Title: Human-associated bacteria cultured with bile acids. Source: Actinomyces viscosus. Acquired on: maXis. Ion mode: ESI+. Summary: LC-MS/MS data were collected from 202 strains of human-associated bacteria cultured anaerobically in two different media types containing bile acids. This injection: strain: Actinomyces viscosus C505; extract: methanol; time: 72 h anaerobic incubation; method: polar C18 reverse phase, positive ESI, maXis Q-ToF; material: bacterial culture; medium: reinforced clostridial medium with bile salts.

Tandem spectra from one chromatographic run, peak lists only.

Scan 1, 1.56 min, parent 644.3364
[83.0622] 5
[84.0817] 11
[141.0641] 5
[147.0770] 8
[158.0989] 10
[167.0945] 6
[175.1181] 16
[176.1248] 6
[187.0757] 6
[216.1026] 7
[244.1344] 6
[244.1667] 8
[261.1421] 5
[271.1408] 5
[286.1078] 5
[287.1385] 6
[313.0859] 6
[313.1847] 5
[318.1271] 11
[324.1390] 5
[330.1184] 6
[344.1665] 7
[357.0683] 5
[414.2012] 5
[426.2008] 5
[428.0280] 5
[453.2187] 6
[457.1992] 33
[474.2129] 6
[488.2174] 4
[512.7229] 5
[581.3361] 7
[639.2272] 5
[642.0297] 5
[642.2648] 7
[644.3363] 100

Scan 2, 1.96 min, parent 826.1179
[188.0710] 39
[189.0739] 7
[205.0973] 10
[622.0292] 100
[623.0307] 14

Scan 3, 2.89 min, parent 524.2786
[86.0974] 5
[171.1490] 69
[172.1518] 6
[199.1439] 17
[217.1329] 8
[245.1184] 10
[376.6836] 35
[377.1837] 12
[377.6898] 6
[425.2100] 100
[425.7118] 42
[426.2122] 9
[426.7129] 5
[508.2402] 14

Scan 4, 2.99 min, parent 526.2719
[86.0944] 10
[155.0796] 13
[171.1502] 6
[182.1177] 8
[183.1495] 14
[197.1294] 6
[198.1089] 5
[216.1268] 5
[217.1327] 20
[218.1434] 11
[225.1266] 7
[229.1546] 100
[230.1582] 9
[245.1282] 16
[280.1129] 6
[286.1757] 14
[313.1546] 19
[325.1533] 8
[333.1813] 7
[341.1465] 22
[343.1652] 36
[344.1703] 5
[353.1537] 11
[361.1757] 16
[371.1622] 17
[371.2000] 6
[372.1617] 5
[379.1863] 9
[383.2317] 7
[389.1712] 11
[390.1793] 8
[399.1990] 33
[407.1837] 5
[425.2077] 6
[426.2126] 5
[475.2434] 6

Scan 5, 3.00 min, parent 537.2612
[86.0967] 97
[99.0475] 39
[116.0704] 39
[120.0816] 59
[129.1025] 52
[136.0769] 90
[150.0933] 100
[164.1079] 35
[169.1291] 40
[173.1271] 99
[198.1153] 61
[211.1412] 51
[213.1666] 39
[216.1248] 67
[228.1092] 46
[247.1221] 35
[278.1265] 41
[281.1233] 41
[313.1528] 78
[314.1538] 60
[325.6781] 36
[361.1680] 69
[380.1906] 40
[383.2270] 37
[396.2307] 41
[399.2354] 41
[445.7086] 44
[460.3139] 50
[461.2176] 43
[473.2196] 37
[488.2053] 36
[495.2368] 48
[506.9274] 48
[508.0848] 36
[510.2498] 50
[522.1899] 40

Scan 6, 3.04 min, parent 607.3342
[86.0978] 11
[129.1008] 8
[130.1090] 7
[136.0762] 9
[137.0775] 10
[155.0532] 9
[156.0877] 9
[183.1490] 20
[185.1620] 10
[203.1028] 9
[213.0854] 14
[213.1641] 11
[214.0868] 9
[228.1373] 10
[230.1139] 100
[231.1167] 21
[261.1251] 7
[284.1301] 7
[328.2245] 9
[337.2216] 15
[344.6548] 7
[360.2115] 8
[365.2232] 17
[366.2206] 18
[371.2182] 10
[373.1635] 8
[376.2217] 8
[383.7796] 7
[397.2118] 8
[473.2748] 8
[484.2953] 7
[530.1968] 8
[581.3321] 7
[586.3052] 7
[594.3427] 10
[603.2243] 8

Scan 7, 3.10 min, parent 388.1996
[86.0972] 13
[102.0571] 21
[120.0785] 15
[166.0889] 17
[171.1484] 100
[177.1020] 13
[195.1090] 18
[197.1298] 35
[199.1250] 15
[297.1483] 21
[305.1700] 17
[306.1712] 14
[311.1387] 19
[320.1433] 43
[322.1538] 14
[336.6583] 20
[345.6711] 13
[346.6759] 24
[352.1256] 13
[352.6615] 14
[360.6717] 19
[361.6608] 47
[365.1212] 13
[368.6693] 16
[369.1750] 27
[370.1490] 14
[375.6651] 16
[378.1395] 18
[384.6667] 12

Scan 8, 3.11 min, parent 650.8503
[133.0602] 4
[136.0756] 7
[155.0848] 5
[173.1292] 11
[183.1484] 5
[201.1243] 28
[202.1269] 5
[211.1457] 5
[213.0876] 6
[217.1341] 8
[230.1141] 100
[231.1153] 9
[232.1183] 4
[244.1292] 6
[245.1289] 8
[300.1899] 22
[301.1921] 9
[337.2274] 19
[338.2280] 6
[365.2180] 23
[366.2242] 7
[399.2023] 5
[402.2354] 4
[463.2617] 8
[581.3445] 9
[594.3270] 13
[595.3356] 8
[609.3373] 12
[610.3439] 6

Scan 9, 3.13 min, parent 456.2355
[86.0977] 18
[87.0997] 6
[101.0692] 7
[113.0919] 8
[116.0709] 7
[132.1003] 6
[136.0770] 100
[137.0799] 11
[139.0400] 11
[180.0661] 6
[195.1120] 9
[209.0759] 7
[218.0898] 8
[222.8782] 6
[226.1215] 7
[228.1093] 7
[230.1540] 12
[235.1480] 16
[236.1433] 25
[243.1362] 7
[246.1236] 6
[263.1394] 6
[274.2033] 10
[292.1234] 8
[316.8890] 6
[318.1797] 8
[334.1377] 6
[340.1402] 6
[344.3748] 7
[383.1035] 6
[384.2304] 7
[399.6883] 9
[405.2166] 7
[439.2056] 9
[446.4605] 8
[450.1798] 8

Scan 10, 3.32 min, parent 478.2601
[100.0243] 6
[101.0631] 7
[110.0702] 8
[112.0507] 7
[123.0815] 7
[125.0678] 6
[131.9491] 6
[133.0992] 7
[139.0839] 8
[188.0645] 6
[233.1381] 7
[233.1661] 6
[241.1185] 6
[253.1582] 5
[272.9918] 7
[282.1701] 7
[304.1286] 5
[311.2143] 9
[313.2047] 6
[322.8754] 5
[354.2585] 8
[356.9260] 6
[357.1535] 7
[364.4354] 7
[365.1716] 6
[387.2117] 7
[389.0693] 6
[404.1425] 8
[409.6878] 7
[412.2290] 8
[458.2382] 10
[459.1395] 6
[465.2893] 7
[468.2358] 6
[476.2449] 30
[478.2598] 100

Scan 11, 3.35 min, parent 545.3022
[86.0994] 11
[116.0737] 9
[120.0586] 8
[129.1033] 9
[155.0833] 9
[173.1263] 58
[201.1241] 41
[202.1274] 11
[209.1372] 9
[212.0624] 10
[217.1327] 27
[229.1556] 100
[230.1562] 26
[233.1331] 12
[235.1467] 8
[240.1690] 10
[242.9075] 10
[245.1201] 11
[271.1590] 9
[284.1833] 9
[286.1689] 27
[300.1896] 19
[337.2236] 9
[340.1337] 9
[348.2049] 11
[371.2129] 8
[383.2253] 73
[399.2017] 21
[421.4936] 10
[436.7494] 10
[445.2350] 11
[456.7182] 8
[463.2555] 15
[467.7465] 9
[481.2260] 10
[491.7547] 9

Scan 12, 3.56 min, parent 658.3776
[86.0934] 13
[140.0683] 9
[156.0767] 15
[169.1261] 10
[170.2055] 11
[198.1330] 10
[199.0740] 12
[217.1297] 13
[229.1566] 10
[245.1141] 100
[246.1157] 21
[249.8949] 10
[255.1719] 14
[260.1064] 13
[288.1080] 10
[301.1652] 14
[326.1717] 10
[342.1743] 21
[344.1782] 25
[371.1873] 9
[393.2479] 10
[394.7603] 12
[400.8327] 10
[410.7870] 9
[422.2407] 9
[427.2683] 11
[453.2121] 10
[460.2332] 10
[472.3024] 17
[522.3083] 10
[523.2830] 17
[583.3286] 27
[586.9398] 10
[612.2983] 10
[621.7582] 9
[627.8691] 10

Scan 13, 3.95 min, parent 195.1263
[78.9991] 9
[84.9603] 6
[89.0357] 9
[93.0685] 8
[102.0574] 10
[103.0531] 6
[104.9989] 8
[107.0489] 61
[108.0525] 7
[111.9843] 9
[117.0456] 7
[124.1127] 8
[135.0450] 100
[135.0898] 6
[136.0426] 13
[146.1431] 6
[149.1090] 6
[175.1197] 8

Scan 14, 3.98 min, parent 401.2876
[125.9933] 5
[152.0112] 5
[191.0022] 8
[204.9745] 6
[215.0626] 6
[243.0215] 8
[246.0809] 8
[247.9369] 6
[247.9643] 4
[265.0553] 6
[267.0033] 6
[268.8695] 3
[326.1129] 4
[334.9481] 6
[352.9461] 4
[353.1292] 5
[376.9666] 3
[395.9567] 4
[401.2869] 100

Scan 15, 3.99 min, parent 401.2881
[112.0496] 3
[115.9629] 15
[117.9971] 5
[118.9326] 6
[144.9756] 4
[160.9279] 5
[162.9205] 5
[168.9982] 7
[169.0973] 3
[171.9580] 7
[201.1224] 3
[202.1519] 5
[230.0053] 4
[232.0648] 3
[243.9474] 3
[249.9292] 5
[257.1712] 3
[264.8849] 4
[276.8697] 4
[327.0674] 4
[327.8896] 4
[346.1232] 5
[349.1185] 3
[354.9989] 5
[358.8725] 4
[363.1723] 4
[371.0557] 5
[373.9798] 8
[401.2891] 100

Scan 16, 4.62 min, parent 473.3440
[80.9455] 7
[128.9599] 9
[135.1122] 6
[136.9207] 5
[144.9899] 6
[151.0758] 6
[152.8912] 4
[164.9172] 7
[190.9197] 4
[199.9760] 6
[212.1397] 6
[224.9378] 8
[254.9342] 8
[276.9252] 8
[277.1399] 11
[286.1507] 6
[288.9637] 6
[294.9715] 5
[348.8504] 9
[356.8764] 6
[376.8157] 8
[390.1514] 11
[396.1071] 6
[406.0391] 7
[470.3144] 4
[473.3456] 100

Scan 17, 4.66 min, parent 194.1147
[80.0352] 5
[84.9619] 6
[90.9023] 6
[98.0563] 7
[105.0351] 6
[107.0491] 42
[113.9644] 7
[115.0051] 5
[122.0795] 8
[135.0436] 100
[136.0478] 10
[150.9848] 6
[152.0785] 6
[155.0391] 6
[194.1182] 10

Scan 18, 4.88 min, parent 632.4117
[355.2638] 100
[356.2659] 23
[373.2740] 24
[374.2777] 8
[431.2773] 23
[432.2840] 5
[447.2422] 13
[448.2446] 6
[465.2531] 23
[466.2540] 6
[483.2576] 6

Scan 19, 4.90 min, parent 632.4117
[337.2515] 8
[355.2621] 100
[356.2681] 21
[357.2784] 6
[373.2712] 24
[374.2801] 5
[431.2752] 25
[432.2807] 6
[447.2415] 15
[465.2490] 24
[466.2575] 8
[483.2613] 5

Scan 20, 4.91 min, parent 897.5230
[80.9493] 14
[431.2762] 9
[453.2577] 22
[454.2681] 6
[489.1739] 6
[489.2346] 100
[490.2359] 24
[491.2310] 33
[492.2324] 11

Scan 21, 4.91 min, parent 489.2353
[80.9471] 66
[123.0404] 7
[140.0661] 7
[173.1290] 6
[175.1135] 7
[179.0400] 6
[189.1273] 8
[191.1480] 6
[200.1399] 7
[201.1582] 7
[227.1729] 7
[258.9256] 6
[345.2845] 7
[393.2203] 7
[401.1784] 8
[411.2290] 15
[420.2248] 7
[429.2312] 12
[431.2328] 9
[431.2773] 100
[433.2478] 33
[439.2311] 8
[441.2117] 8
[447.2409] 80
[448.2399] 8
[453.2602] 77
[454.2627] 15
[456.2566] 19
[465.2489] 96
[466.2535] 17
[467.2590] 15
[468.7637] 8
[471.2789] 8
[483.2644] 18
[484.2469] 7
[487.2391] 7

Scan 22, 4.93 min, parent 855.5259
[85.0290] 5
[130.0611] 6
[168.0873] 6
[170.0576] 7
[170.0872] 6
[182.0799] 5
[185.0948] 5
[226.9576] 8
[253.1297] 5
[272.1469] 5
[385.2201] 5
[393.2270] 5
[431.2709] 8
[446.2654] 8
[447.2450] 32
[448.2561] 7
[450.2421] 5
[453.2617] 21
[465.2553] 28
[466.2631] 16
[467.2589] 13
[483.2813] 6
[489.2267] 6
[501.2661] 5
[511.2218] 5
[521.2592] 9
[548.6613] 5
[583.2049] 13
[595.1782] 8
[597.3627] 7
[644.0244] 7
[651.0920] 8
[661.4071] 7
[774.0851] 6
[797.1962] 6
[855.5305] 100

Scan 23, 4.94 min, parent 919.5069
[130.0822] 10
[186.0788] 8
[187.0795] 12
[203.0645] 7
[219.0994] 14
[266.1274] 7
[308.1114] 9
[324.2286] 9
[331.1651] 7
[337.2564] 7
[342.1817] 7
[355.2683] 9
[364.1625] 11
[432.2770] 7
[448.2575] 8
[453.2516] 22
[455.2653] 8
[471.2716] 9
[511.2154] 100
[512.2178] 34
[513.2110] 50
[516.2505] 14
[563.2371] 10
[564.6776] 12
[567.3377] 12
[570.8050] 7
[578.8120] 8
[616.8701] 8
[635.9691] 8
[799.8661] 7
[823.9324] 11
[861.1945] 9
[877.5292] 19
[883.5235] 21
[888.2117] 9
[899.3271] 9

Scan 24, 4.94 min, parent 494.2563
[80.9483] 5
[82.9435] 11
[93.0672] 4
[265.1098] 5
[279.2148] 5
[281.2316] 6
[288.0688] 4
[355.2701] 7
[360.0739] 5
[393.2088] 8
[409.2095] 4
[411.2326] 10
[412.2257] 5
[420.1672] 7
[429.2359] 7
[430.2343] 5
[430.7481] 5
[431.2776] 21
[432.2757] 10
[436.2493] 5
[447.2431] 86
[448.2472] 22
[449.2956] 6
[450.2509] 7
[452.2370] 5
[453.2620] 39
[456.2492] 5
[458.2554] 5
[459.2325] 5
[465.2477] 100
[466.2564] 41
[467.2461] 4
[470.2428] 6
[479.3395] 6
[483.2651] 5
[484.2791] 7

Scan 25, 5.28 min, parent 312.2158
[84.9592] 100
[136.0072] 45
[150.8917] 41
[156.0700] 50
[181.1270] 35
[186.0723] 39
[215.1115] 87
[229.0578] 68
[242.0282] 44
[263.9451] 47
[278.9398] 43

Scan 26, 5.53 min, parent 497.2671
[83.0605] 26
[84.9594] 8
[98.9754] 11
[140.9409] 7
[143.0014] 19
[166.9871] 5
[210.9090] 10
[218.9479] 9
[224.9304] 9
[244.0234] 7
[269.0750] 11
[277.0712] 8
[291.7913] 6
[295.0815] 7
[299.0863] 11
[310.8988] 9
[312.0474] 10
[332.8924] 8
[337.1996] 9
[351.0778] 9
[354.8042] 9
[370.8503] 7
[373.2040] 10
[374.7549] 8
[379.0312] 8
[437.1925] 100
[438.2034] 25
[439.1989] 8
[443.0084] 8
[455.2022] 7
[471.1671] 7

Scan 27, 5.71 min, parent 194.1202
[107.0481] 52
[109.9546] 7
[125.0220] 10
[128.8937] 6
[135.0444] 100
[136.0448] 7
[142.9666] 9
[148.9187] 6
[177.0408] 8
[194.1172] 11

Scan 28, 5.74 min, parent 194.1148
[98.0588] 5
[107.0502] 52
[109.9584] 8
[113.9413] 7
[124.1127] 10
[135.0458] 100
[174.1140] 10
[179.1064] 7
[191.0005] 7
[192.0818] 9
[194.1187] 47

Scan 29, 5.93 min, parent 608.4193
[339.2711] 7
[357.2792] 100
[358.2815] 25
[359.2895] 5
[394.2677] 4
[394.7674] 4
[403.2675] 7
[412.2722] 6
[431.2483] 17
[449.2577] 24
[450.2604] 8
[467.2673] 7
[468.2740] 5
[608.4179] 4

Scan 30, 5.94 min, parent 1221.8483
[437.2653] 84
[438.2694] 18
[823.5389] 5
[824.5431] 13
[825.5446] 12
[827.5354] 4
[829.5569] 100
[830.5604] 59
[831.5622] 13

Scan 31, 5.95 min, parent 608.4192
[149.1326] 4
[175.1486] 6
[195.1339] 5
[275.1991] 6
[357.2785] 100
[358.2832] 32
[394.2693] 4
[403.2691] 4
[403.7742] 5
[412.2729] 5
[431.2551] 11
[449.2563] 26
[450.2526] 8
[467.2688] 14
[468.2695] 7
[608.4202] 4

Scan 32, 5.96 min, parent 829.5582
[415.2858] 16
[433.3022] 8
[437.1951] 25
[437.2631] 100
[438.1997] 8
[438.2648] 54
[629.4010] 4
[825.5552] 4
[827.5421] 6
[829.5543] 11

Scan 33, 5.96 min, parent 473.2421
[80.9472] 63
[83.0617] 8
[158.9630] 10
[219.0916] 7
[303.9373] 8
[316.2407] 16
[339.2621] 8
[357.2772] 11
[395.2229] 18
[398.2479] 10
[413.1550] 7
[413.2299] 18
[415.1620] 10
[415.2841] 54
[416.2870] 25
[431.2422] 9
[432.2502] 18
[433.3020] 14
[434.2593] 6
[435.2365] 8
[436.2511] 9
[437.2677] 100
[438.2630] 32
[438.7901] 7
[439.2684] 14
[449.2472] 20
[451.2678] 12
[467.2743] 23
[473.2392] 7

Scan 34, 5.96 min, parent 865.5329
[80.9476] 28
[421.3357] 4
[437.2648] 19
[438.2635] 7
[473.2438] 100
[474.2440] 16
[475.2366] 31
[476.2325] 7
[531.7247] 4
[641.2272] 4
[824.9200] 5

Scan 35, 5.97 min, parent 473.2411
[80.9481] 71
[82.9441] 7
[140.0664] 7
[164.1311] 6
[200.9548] 6
[237.0671] 6
[291.9885] 5
[302.1337] 5
[357.7103] 4
[363.1711] 5
[365.1915] 9
[369.1942] 6
[395.2236] 12
[414.1588] 5
[415.2803] 20
[416.2863] 15
[417.2859] 7
[422.2469] 6
[429.3814] 5
[431.2448] 54
[433.2035] 6
[433.2993] 9
[435.2490] 5
[437.2656] 100
[438.2666] 15
[447.2470] 7
[449.2474] 12
[467.2317] 6
[467.2775] 6
[473.2419] 24

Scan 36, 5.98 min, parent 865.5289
[80.9463] 9
[82.9446] 5
[437.2664] 33
[438.2726] 11
[473.2399] 100
[474.2416] 20
[475.2422] 30

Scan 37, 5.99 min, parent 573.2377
[161.0154] 7
[169.1000] 10
[210.0243] 10
[224.1714] 8
[226.9455] 7
[235.0956] 7
[255.2105] 9
[295.0419] 6
[310.9277] 5
[325.1346] 9
[368.1664] 11
[384.0294] 6
[401.0856] 13
[412.7780] 9
[413.2318] 9
[415.2936] 17
[416.2790] 16
[433.2807] 11
[437.1086] 11
[437.1492] 13
[437.2663] 100
[438.1238] 5
[438.2599] 34
[439.2655] 7
[450.2746] 8
[457.3049] 7
[471.2010] 7
[479.2001] 6
[501.2521] 9
[505.2458] 22
[506.2471] 7
[507.2614] 7
[525.1865] 6
[525.2468] 9
[531.1900] 10
[539.2303] 7

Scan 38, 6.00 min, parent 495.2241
[80.9454] 9
[110.0249] 8
[141.1178] 9
[158.9616] 7
[177.1166] 9
[187.0687] 6
[217.0152] 6
[220.9327] 10
[252.9100] 7
[261.1914] 9
[297.9616] 10
[302.2307] 7
[309.0292] 7
[334.1339] 6
[338.6531] 9
[339.2742] 8
[344.8831] 6
[357.2807] 5
[357.9264] 7
[377.8660] 9
[393.2016] 8
[415.8587] 7
[416.1913] 7
[431.2380] 13
[436.2436] 6
[437.1996] 9
[437.2608] 100
[438.2610] 40
[439.2733] 8
[440.2480] 9
[447.2468] 8
[450.2634] 8
[455.1761] 5
[455.2822] 6
[468.2844] 6
[495.2234] 7

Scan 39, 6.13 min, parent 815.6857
[86.0950] 6
[134.9987] 7
[184.0740] 100
[185.0740] 11
[200.9526] 14
[226.9538] 4
[258.9091] 6
[261.0229] 5
[264.2714] 5
[264.9269] 4
[268.9416] 6
[272.9554] 4
[290.9545] 8
[336.9279] 5
[344.7979] 7
[354.8975] 7
[375.2374] 9
[394.8944] 8
[404.9323] 6
[406.8369] 5
[408.8234] 5
[413.9841] 6
[416.8431] 6
[459.0056] 7
[483.2497] 5
[520.8731] 6
[523.6754] 10
[547.2223] 6
[611.7882] 11
[615.0069] 5
[620.3148] 8
[624.2205] 5
[625.3297] 8
[682.9235] 5
[750.6121] 6
[802.7418] 5

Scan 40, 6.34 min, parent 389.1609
[91.0547] 42
[153.0024] 8
[172.9940] 18
[184.8891] 15
[186.8914] 6
[211.0208] 22
[212.0251] 29
[229.0345] 28
[230.0407] 11
[246.0353] 7
[247.0465] 100
[248.0456] 20
[269.0430] 9
[270.0439] 16
[287.0547] 66
[287.1298] 10
[288.0601] 21
[289.0266] 12
[289.0891] 4
[292.1037] 4
[305.0656] 35
[307.0661] 6
[321.2026] 7
[321.2355] 4
[323.0752] 20
[323.1574] 5
[325.0706] 9
[332.1950] 6
[335.1314] 5
[372.2995] 7
[386.3789] 7
